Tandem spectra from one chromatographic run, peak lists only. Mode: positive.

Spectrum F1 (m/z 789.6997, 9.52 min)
strong (>30%): 184.073 490.392 491.406 492.413 517.421 518.423 522.458 547.471 548.472 550.487 573.485 574.487 576.502 602.518 772.646
medium (5-30%): 185.076 311.259 489.392 493.425 494.427 515.409 516.414 519.440 520.442 521.454 543.442 544.439 545.456 546.456 549.484 572.471 575.500 578.525 601.516 604.537 754.633

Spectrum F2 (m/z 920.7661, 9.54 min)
strong (>30%): 602.522 603.528 885.779
medium (5-30%): 575.504 601.517 604.537 605.537 621.540 737.644 861.630 867.772 903.798
weak (<5%): 184.074 339.288 491.366 493.383 546.504 547.499 574.498 577.520 589.490 631.557 715.653 735.638 886.715 917.778

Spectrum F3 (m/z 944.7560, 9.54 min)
strong (>30%): 886.718 944.753
medium (5-30%): 491.372 599.502 799.665 909.787
weak (<5%): 184.074 339.291 341.303 359.317 465.388 489.358 493.385 501.391 503.413 517.391 531.407 541.425 543.436 569.333 597.448 601.519 603.534 627.525 629.545 742.614 759.633 771.604 781.629 782.638 787.625 788.637 798.654 801.679 823.669 841.714

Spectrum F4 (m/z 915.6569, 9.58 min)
strong (>30%): 195.036 602.520 615.494 616.497 898.750 915.661
medium (5-30%): 598.486 601.516 603.531 604.534 617.509 618.515 880.739
weak (<5%): 116.968 277.216 278.218 337.276 569.455 570.442 570.471 578.523 597.482 599.509 600.501 600.526 614.486 614.519 624.512 644.515 644.542 647.493 798.664 816.648 833.676 840.684 912.827

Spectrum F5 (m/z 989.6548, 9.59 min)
strong (>30%): 795.643 989.662
medium (5-30%): 195.036
weak (<5%): 116.969 217.017

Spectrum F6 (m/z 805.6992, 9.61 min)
strong (>30%): 805.697
medium (5-30%): 59.063 690.643
weak (<5%): 577.519 578.522 689.633 788.628 803.115

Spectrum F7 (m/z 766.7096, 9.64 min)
strong (>30%): 466.396 467.399 492.411 493.416 494.427 495.430 520.443 521.446 522.457 523.462 549.479 550.489 551.490 576.503 577.506 579.523
medium (5-30%): 465.391 468.411 469.415 491.407 519.437 547.469 548.471 575.502 578.520 604.535 605.543 663.626 749.656
weak (<5%): 313.273 314.276 341.303 438.368 525.473 633.574 764.233

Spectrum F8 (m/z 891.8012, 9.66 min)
strong (>30%): 576.505 591.496 592.500 604.536 618.516 874.753
medium (5-30%): 545.456 546.459 574.492 575.501 577.516 578.520 602.519 603.534 617.512 619.527 620.530 856.745
weak (<5%): 493.388 547.472 548.472 569.454 570.461 573.486 590.481 593.508 594.454 594.516 596.476 601.519 620.486 622.490 624.508 646.490 648.509 650.532

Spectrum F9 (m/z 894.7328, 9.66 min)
strong (>30%): 549.485 577.517 603.533 711.622 835.613
medium (5-30%): 465.354 467.371 475.374 477.391 481.350 491.370 493.389 547.469 575.503 599.494 605.545 621.531 689.640 709.621 738.618 749.649 859.770 877.785
weak (<5%): 146.982 437.361 439.341 479.409 507.366 509.386 579.530 597.482 598.488 731.618 735.630 748.639 891.842

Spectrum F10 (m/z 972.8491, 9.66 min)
strong (>30%): 972.848
medium (5-30%): 597.438 873.709
weak (<5%): 100.113 184.071 195.034 237.086 285.168 467.376 483.375 509.494 511.496 536.482 577.501 625.448 625.470 630.332 673.568 789.663 790.681 796.636 825.534 825.575 847.547 872.715 873.782 907.652 912.594 912.660 913.658 928.673 937.644 937.678 937.833 955.832 969.743

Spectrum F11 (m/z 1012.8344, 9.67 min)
strong (>30%): 1012.837
medium (5-30%): 313.274 551.502 577.516 594.579 612.590
weak (<5%): 195.036 239.238 265.254 285.242 311.257 339.288 341.307 373.276 383.282 391.282 401.286 409.294 411.309 427.305 429.321 549.484 567.491 569.513 584.553 595.528 622.604 640.621 665.527 818.663 977.872 994.870 995.878 1009.630

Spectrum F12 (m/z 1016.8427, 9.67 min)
strong (>30%): 822.661 1016.836
medium (5-30%): 821.656
weak (<5%): 217.018 314.276 551.495 614.602 873.729 956.676

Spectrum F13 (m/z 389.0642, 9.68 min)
strong (>30%): 195.036
medium (5-30%): 116.968 371.053 389.062
weak (<5%): 134.979 152.989 329.005

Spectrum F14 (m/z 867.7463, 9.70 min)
strong (>30%): 545.455 546.460 547.471 548.475 570.459 571.470 572.475 595.473 596.474 600.504 850.699
medium (5-30%): 311.260 312.262 337.274 552.505 569.454 573.486 574.487 578.522 593.517 594.516 597.485 598.488 599.501 623.504 624.505 832.683 864.941
weak (<5%): 261.221 283.225 285.222 287.236 338.278 520.445 568.446 808.585

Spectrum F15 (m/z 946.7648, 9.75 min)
strong (>30%): 946.766
medium (5-30%): 491.371 493.387 501.393 503.408 599.499 601.516 783.647 801.678 911.804
weak (<5%): 262.229 339.289 463.376 465.393 502.402 505.424 507.368 531.404 533.419 543.435 600.509 603.531 617.515 629.547 631.562 677.557 744.622 759.637 761.651 771.613 789.646 790.653 800.671 843.741 846.678 888.723

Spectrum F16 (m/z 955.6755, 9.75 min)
strong (>30%): 195.035 761.584 955.688
medium (5-30%): 184.074 760.573
weak (<5%): 59.067 116.968 134.979 185.080 195.142 493.373 599.500 601.500 603.517 629.549 656.514 656.550 658.538 763.336 796.621 810.692 821.660 849.674 868.727 873.659 873.681 895.676 895.733 897.725 909.741 923.732 938.787 938.817

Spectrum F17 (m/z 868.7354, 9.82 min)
strong (>30%): 571.466 573.481 597.481 851.703 868.728
medium (5-30%): 261.221 263.236 311.257 317.247 337.273 523.453 569.454 575.497 599.496 833.696 865.947
weak (<5%): 121.102 135.117 149.132 161.132 163.148 237.221 243.210 245.226 259.205 319.263 335.257 497.433 522.456 541.456 545.453 547.468 589.477 601.514 615.495 625.511

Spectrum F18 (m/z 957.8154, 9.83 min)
strong (>30%): 957.811
medium (5-30%): 763.599 875.694 899.718
weak (<5%): 59.063 144.097 184.075 195.035 196.031 571.465 601.540 602.523 657.540 658.531 658.554 659.522 660.523 660.555 685.577 762.594 771.650 799.698 858.688 870.714 874.718 875.743 875.775 897.625 897.664 897.726 898.663 913.697 925.720 940.761 940.792 940.826

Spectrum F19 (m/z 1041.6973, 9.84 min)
strong (>30%): 623.612 640.622 641.624 847.674 1023.888
medium (5-30%): 401.291 402.295 427.303 429.322 430.327 595.579 612.596 613.592 622.613 846.687 1006.886 1024.907 1041.712
weak (<5%): 184.072 195.035 239.237 267.268 268.271 383.280 384.284 428.306 594.569 603.585 604.605 605.601 621.608 669.651 768.633 988.769 1022.922 1024.844

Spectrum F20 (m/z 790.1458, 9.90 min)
strong (>30%): 184.073 605.548
medium (5-30%): 185.076 519.441 519.456 523.472 545.461 547.468 575.488 577.509 773.669
weak (<5%): 125.000 185.083 264.266 341.314 491.411 493.406 493.420 517.432 549.477 549.496 551.488 573.477 575.514 601.514 606.252 649.507 675.607 787.097 788.079

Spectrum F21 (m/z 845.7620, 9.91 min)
strong (>30%): 548.474 573.485 574.488
medium (5-30%): 547.470 828.711
weak (<5%): 184.073 237.221 263.237 264.240 311.257 312.263 545.449 546.460 572.471 575.496 576.504 577.510 578.509 602.520 810.698 843.016

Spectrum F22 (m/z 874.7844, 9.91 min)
strong (>30%): 184.074 689.639
medium (5-30%): 100.113 185.077 871.894

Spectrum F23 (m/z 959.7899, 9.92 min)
strong (>30%): 899.656 901.740 959.781
medium (5-30%): 547.465 597.485 599.497 872.708 900.662
weak (<5%): 59.063 159.078 184.073 547.430 548.461 573.493 595.469 601.516 623.507 872.673 900.617 900.712 900.776

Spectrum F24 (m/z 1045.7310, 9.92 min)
strong (>30%): 195.036 1045.730
medium (5-30%): 851.710
weak (<5%): 116.968 134.979 818.718 850.690 851.679 1004.842 1004.874 1042.530

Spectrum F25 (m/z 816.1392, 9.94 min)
strong (>30%): 184.073
medium (5-30%): 185.078 519.426 545.462 549.482 571.466 575.503 601.500
weak (<5%): 86.096 124.998 166.058 233.186 233.192 311.264 313.275 517.431 519.451 521.455 521.486 543.407 543.446 547.477 547.492 551.490 575.474 577.525 599.479 622.053 653.664 797.663 797.709 798.077 799.702

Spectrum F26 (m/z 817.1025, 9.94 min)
strong (>30%): 184.073 545.459 547.465 549.487 573.486
medium (5-30%): 125.000 149.134 185.074 517.418 519.437 521.451 543.439 543.484 544.434 550.482 571.473 575.495 575.522 577.514 799.658 799.689 800.679
weak (<5%): 187.146 313.272 495.418 495.436 495.465 519.457 550.501 551.503 571.460 576.501 654.669

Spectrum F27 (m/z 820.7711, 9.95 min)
strong (>30%): 522.458 523.461 547.468 548.471 549.474 575.493
medium (5-30%): 519.439 520.443 521.449 546.457 573.486 574.489 576.505 577.508 603.525 803.700
weak (<5%): 121.102 135.118 219.211 237.221 238.224 263.236 264.240 311.257 312.262 545.453 546.723 550.485 551.492 601.515 602.520 604.535 605.539 785.690 818.093

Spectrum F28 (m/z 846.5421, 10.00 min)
strong (>30%): 547.468 548.472 549.476 573.484 574.487 575.490 829.715
medium (5-30%): 546.458 550.489 551.492 572.474 576.502 577.507 600.505 601.509 602.520 603.524 811.705
weak (<5%): 121.101 135.117 237.221 238.224 261.221 262.224 263.236 264.240 311.257 312.262 313.266 337.273 545.454 571.468 599.500 661.613 828.712 844.026

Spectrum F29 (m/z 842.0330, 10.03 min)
strong (>30%): 184.072 543.432 547.467 571.472 825.703
medium (5-30%): 184.095 507.427 521.450 521.477 545.452 569.473 573.485 575.477 575.508 577.502 599.509 823.707 824.681 824.735 842.029
weak (<5%): 135.115 551.506 825.654

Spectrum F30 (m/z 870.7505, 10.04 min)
strong (>30%): 571.467 573.482 575.497 599.497 853.719 870.744
medium (5-30%): 237.221 261.222 263.237 311.259 337.274 547.470 575.055 597.485 601.510 835.712 867.960
weak (<5%): 121.102 123.118 135.118 149.133 163.148 219.210 243.212 245.226 265.252 317.249 319.264 335.258 339.289 525.465 543.473 574.493 574.854 601.106 617.507

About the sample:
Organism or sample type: Mus musculus
Treatment: control diet
Strain: BL6 (C57BL/6J)
Material: sciatic nerve
Method: QTOF positive mode
Time: 36 weeks of age
Genotype: db/+ heterozygote
Dataset: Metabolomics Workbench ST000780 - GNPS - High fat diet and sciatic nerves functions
